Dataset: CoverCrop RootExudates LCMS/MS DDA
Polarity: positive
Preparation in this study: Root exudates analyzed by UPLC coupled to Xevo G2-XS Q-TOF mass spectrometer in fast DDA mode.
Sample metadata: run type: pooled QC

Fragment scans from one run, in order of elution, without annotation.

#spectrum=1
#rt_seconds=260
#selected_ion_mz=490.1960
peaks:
(85.069, 12%)
(89.062, 20%)
(105.037, 14%)
(121.065, 19%)
(127.049, 16%)
(149.036, 11%)
(159.119, 17%)
(177.054, 92%)
(177.065, 19%)
(177.108, 11%)
(179.125, 16%)
(185.106, 13%)
(198.026, 17%)
(210.072, 12%)
(211.144, 11%)
(269.130, 12%)
(287.109, 11%)
(294.075, 9%)
(302.162, 10%)
(308.075, 11%)
(309.259, 10%)
(312.140, 34%)
(319.091, 11%)
(328.153, 48%)
(328.165, 100%)
(329.164, 25%)
(357.018, 15%)
(364.241, 11%)
(367.058, 12%)
(387.159, 12%)
(397.668, 14%)
(433.200, 9%)
(441.236, 10%)
(446.213, 19%)
(471.241, 10%)
(490.199, 15%)

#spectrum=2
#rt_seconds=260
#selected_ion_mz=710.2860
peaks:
(130.126, 20%)
(158.108, 23%)
(311.186, 30%)
(344.161, 37%)
(369.099, 18%)
(372.021, 23%)
(391.975, 32%)
(429.042, 20%)
(429.054, 34%)
(436.681, 18%)
(451.994, 26%)
(466.169, 25%)
(483.776, 21%)
(508.680, 18%)
(524.261, 37%)
(525.377, 18%)
(541.641, 22%)
(555.109, 18%)
(561.244, 29%)
(581.699, 46%)
(616.786, 22%)
(622.343, 19%)
(622.761, 35%)
(634.292, 21%)
(636.688, 23%)
(652.346, 21%)
(666.255, 18%)
(667.300, 24%)
(670.840, 35%)
(674.256, 25%)
(674.457, 38%)
(692.257, 37%)
(693.286, 25%)
(693.482, 24%)
(701.795, 18%)
(710.293, 100%)

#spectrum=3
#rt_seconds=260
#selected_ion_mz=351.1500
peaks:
(120.086, 49%)
(150.081, 46%)
(158.047, 38%)
(164.055, 22%)
(165.021, 29%)
(180.020, 22%)
(204.983, 79%)
(204.993, 26%)
(205.977, 23%)
(205.987, 56%)
(206.062, 28%)
(207.035, 22%)
(209.083, 37%)
(214.147, 25%)
(234.060, 27%)
(234.127, 27%)
(238.104, 68%)
(243.073, 28%)
(252.059, 69%)
(260.159, 42%)
(260.173, 24%)
(263.102, 24%)
(270.082, 47%)
(270.143, 30%)
(288.193, 25%)
(292.027, 47%)
(293.135, 49%)
(294.146, 22%)
(305.228, 30%)
(311.178, 100%)
(311.190, 60%)
(313.151, 43%)
(315.162, 63%)
(333.167, 23%)
(333.179, 89%)
(351.152, 61%)

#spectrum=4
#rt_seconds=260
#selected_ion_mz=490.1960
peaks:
(70.069, 5%)
(85.026, 5%)
(89.061, 8%)
(109.064, 8%)
(127.071, 7%)
(133.084, 8%)
(133.089, 12%)
(147.081, 5%)
(177.055, 72%)
(179.126, 10%)
(194.001, 6%)
(200.091, 9%)
(225.016, 6%)
(231.091, 14%)
(247.056, 5%)
(254.192, 8%)
(263.056, 5%)
(263.084, 5%)
(265.069, 6%)
(267.165, 7%)
(273.149, 9%)
(291.177, 5%)
(318.691, 8%)
(328.156, 100%)
(329.162, 10%)
(342.137, 5%)
(356.101, 6%)
(377.044, 5%)
(389.168, 5%)
(397.110, 6%)
(402.426, 9%)
(427.215, 6%)
(446.111, 5%)
(451.261, 7%)
(472.274, 13%)
(473.164, 6%)

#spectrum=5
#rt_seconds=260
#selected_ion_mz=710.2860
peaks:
(130.124, 13%)
(134.047, 12%)
(152.110, 22%)
(158.122, 19%)
(318.089, 8%)
(323.134, 10%)
(354.257, 18%)
(366.132, 8%)
(371.010, 12%)
(389.001, 9%)
(390.479, 8%)
(412.206, 10%)
(415.357, 13%)
(424.061, 27%)
(429.052, 94%)
(454.348, 11%)
(465.172, 15%)
(486.089, 12%)
(487.095, 12%)
(506.283, 19%)
(517.148, 11%)
(524.259, 13%)
(546.805, 8%)
(554.333, 26%)
(561.284, 10%)
(567.448, 22%)
(591.193, 9%)
(667.314, 8%)
(675.084, 10%)
(692.306, 15%)
(692.505, 21%)
(693.192, 15%)
(693.230, 10%)
(693.495, 13%)
(701.269, 12%)
(710.292, 100%)

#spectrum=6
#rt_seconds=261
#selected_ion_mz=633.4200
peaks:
(153.070, 32%)
(154.041, 65%)
(194.113, 32%)
(214.144, 36%)
(261.103, 86%)
(269.047, 49%)
(272.126, 44%)
(295.159, 37%)
(335.057, 35%)
(343.087, 35%)
(346.702, 36%)
(353.073, 42%)
(360.210, 77%)
(379.192, 35%)
(385.130, 41%)
(386.113, 36%)
(402.164, 44%)
(403.105, 100%)
(433.214, 36%)
(443.089, 44%)
(446.738, 56%)
(483.239, 33%)
(485.158, 36%)
(490.188, 41%)
(518.693, 33%)
(522.251, 49%)
(524.190, 42%)
(558.258, 68%)
(561.626, 49%)
(611.805, 37%)
(615.269, 42%)
(621.670, 33%)
(629.267, 51%)

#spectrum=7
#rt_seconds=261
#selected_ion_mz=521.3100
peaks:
(116.111, 66%)
(131.136, 80%)
(146.062, 36%)
(147.055, 100%)
(167.110, 34%)
(168.067, 35%)
(177.090, 33%)
(193.087, 46%)
(208.073, 34%)
(217.088, 44%)
(245.127, 35%)
(251.076, 36%)
(260.134, 53%)
(273.043, 29%)
(273.192, 29%)
(295.039, 47%)
(297.131, 40%)
(297.147, 34%)
(315.099, 44%)
(337.090, 35%)
(337.217, 49%)
(343.083, 46%)
(347.743, 56%)
(350.076, 32%)
(355.964, 31%)
(372.199, 45%)
(381.982, 73%)
(390.151, 53%)
(397.163, 29%)
(400.059, 63%)
(417.142, 33%)
(428.061, 58%)
(449.317, 35%)
(463.186, 45%)
(485.136, 29%)
(490.283, 29%)

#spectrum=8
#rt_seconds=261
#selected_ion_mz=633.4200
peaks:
(88.053, 31%)
(107.053, 40%)
(110.080, 48%)
(139.075, 33%)
(154.056, 43%)
(173.050, 70%)
(195.110, 33%)
(201.060, 45%)
(202.073, 100%)
(209.080, 46%)
(265.086, 29%)
(273.144, 46%)
(281.093, 36%)
(297.110, 48%)
(313.081, 28%)
(371.006, 40%)
(383.123, 70%)
(396.174, 30%)
(396.663, 30%)
(409.110, 48%)
(409.178, 33%)
(430.224, 30%)
(468.222, 28%)
(494.602, 37%)
(505.123, 28%)
(506.327, 46%)
(517.931, 29%)
(526.566, 31%)
(543.276, 32%)
(572.259, 29%)
(589.252, 40%)
(597.215, 63%)
(598.188, 31%)
(615.176, 80%)
(616.182, 42%)

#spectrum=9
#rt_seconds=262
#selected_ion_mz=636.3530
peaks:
(100.083, 27%)
(175.066, 18%)
(210.079, 19%)
(213.062, 18%)
(231.072, 25%)
(252.204, 22%)
(269.036, 27%)
(274.124, 21%)
(291.058, 32%)
(297.113, 24%)
(309.105, 20%)
(309.154, 17%)
(318.243, 30%)
(338.044, 17%)
(350.177, 18%)
(363.129, 32%)
(367.824, 29%)
(381.044, 29%)
(395.050, 17%)
(413.084, 100%)
(457.285, 22%)
(480.562, 48%)
(507.194, 25%)
(508.324, 19%)
(519.047, 45%)
(519.084, 20%)
(543.899, 42%)
(551.539, 19%)
(555.779, 22%)
(573.224, 20%)
(574.274, 17%)
(578.692, 25%)
(579.263, 20%)
(588.224, 20%)
(599.269, 19%)
(630.265, 25%)

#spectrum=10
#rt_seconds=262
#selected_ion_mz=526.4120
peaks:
(86.100, 38%)
(136.063, 51%)
(151.120, 37%)
(159.061, 46%)
(164.108, 63%)
(179.098, 86%)
(213.057, 42%)
(213.199, 37%)
(214.148, 38%)
(244.106, 36%)
(277.080, 36%)
(298.008, 53%)
(343.317, 80%)
(348.659, 36%)
(350.105, 46%)
(350.141, 42%)
(350.251, 43%)
(381.180, 36%)
(392.988, 48%)
(413.345, 93%)
(426.158, 46%)
(448.357, 44%)
(452.199, 44%)
(480.165, 61%)
(491.388, 74%)
(505.315, 43%)
(507.938, 52%)
(508.424, 83%)
(509.229, 100%)
(509.254, 52%)
(509.389, 47%)
(509.412, 52%)
(510.387, 48%)
(510.409, 70%)
(511.234, 41%)
(517.749, 52%)

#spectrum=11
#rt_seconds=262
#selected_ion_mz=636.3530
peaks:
(157.105, 57%)
(174.123, 40%)
(215.154, 55%)
(293.037, 48%)
(315.077, 45%)
(354.727, 48%)
(355.041, 49%)
(363.934, 45%)
(373.035, 75%)
(378.247, 80%)
(413.062, 78%)
(413.118, 85%)
(429.204, 42%)
(436.172, 43%)
(439.193, 100%)
(451.232, 80%)
(454.234, 55%)
(461.177, 42%)
(462.303, 46%)
(482.413, 40%)
(496.279, 40%)
(511.321, 48%)
(524.264, 43%)
(529.528, 49%)
(569.312, 62%)
(575.225, 68%)
(575.339, 60%)
(583.308, 81%)
(591.262, 42%)
(594.294, 91%)
(598.128, 43%)
(606.396, 65%)
(618.309, 51%)
(619.264, 51%)

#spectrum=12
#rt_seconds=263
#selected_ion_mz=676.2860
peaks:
(96.042, 8%)
(114.106, 8%)
(135.050, 8%)
(170.115, 6%)
(291.164, 6%)
(309.028, 8%)
(335.128, 16%)
(377.125, 8%)
(394.677, 9%)
(403.099, 11%)
(409.261, 10%)
(422.026, 7%)
(442.135, 6%)
(453.121, 6%)
(455.323, 15%)
(519.194, 8%)
(529.246, 10%)
(550.980, 8%)
(558.854, 9%)
(578.079, 6%)
(584.321, 11%)
(590.184, 8%)
(590.319, 10%)
(592.114, 7%)
(603.706, 6%)
(616.262, 7%)
(617.270, 14%)
(623.136, 8%)
(626.736, 7%)
(659.243, 8%)
(659.281, 100%)
(660.265, 20%)
(660.291, 19%)
(660.408, 7%)
(666.352, 7%)
(667.777, 11%)
